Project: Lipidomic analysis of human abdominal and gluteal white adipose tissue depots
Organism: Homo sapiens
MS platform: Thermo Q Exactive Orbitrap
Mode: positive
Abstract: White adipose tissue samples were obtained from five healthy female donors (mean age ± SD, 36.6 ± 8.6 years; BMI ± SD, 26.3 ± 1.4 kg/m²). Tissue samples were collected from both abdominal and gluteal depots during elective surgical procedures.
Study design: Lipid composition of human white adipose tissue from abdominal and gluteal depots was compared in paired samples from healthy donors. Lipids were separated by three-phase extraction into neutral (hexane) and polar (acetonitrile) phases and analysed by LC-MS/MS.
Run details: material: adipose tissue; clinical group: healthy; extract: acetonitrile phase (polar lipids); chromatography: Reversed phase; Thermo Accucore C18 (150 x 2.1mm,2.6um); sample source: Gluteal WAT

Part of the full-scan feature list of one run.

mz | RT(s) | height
537.2731 | 245 | 4.1e5
314.3424 | 245 | 3.5e5
256.2641 | 245 | 3.2e5
286.2297 | 245 | 3.1e5
341.3533 | 245 | 2.9e5
650.4409 | 245 | 2.8e5
369.3848 | 245 | 2.4e5
269.2269 | 245 | 1.9e5
457.3511 | 245 | 1.0e5
733.5200 | 245 | 9.1e4
398.4003 | 245 | 6.7e4
298.3475 | 248 | 4.1e5
744.4456 | 248 | 2.0e5
355.3690 | 248 | 8.3e4
395.2890 | 248 | 7.3e4
428.3747 | 250 | 3.0e5
391.3427 | 250 | 2.4e5
322.2724 | 250 | 2.1e5
689.4938 | 250 | 1.8e5
711.5068 | 250 | 1.5e5
676.4562 | 250 | 7.4e4
667.4804 | 253 | 2.3e5
749.4005 | 253 | 2.1e5
440.3151 | 253 | 1.8e5
518.3705 | 253 | 1.2e5
400.1823 | 256 | 1.4e5
358.1512 | 256 | 5.1e4
295.2126 | 256 | 4.4e4
326.3061 | 258 | 5.0e5
645.4674 | 258 | 3.3e5
385.2750 | 258 | 1.3e5
270.3161 | 258 | 1.1e5
385.3794 | 258 | 1.0e5
376.3196 | 261 | 3.8e5
354.3374 | 261 | 3.1e5
623.4543 | 261 | 3.1e5
371.1022 | 261 | 2.9e5
396.3684 | 261 | 6.9e4
477.0977 | 261 | 6.7e4
317.1156 | 261 | 6.4e4
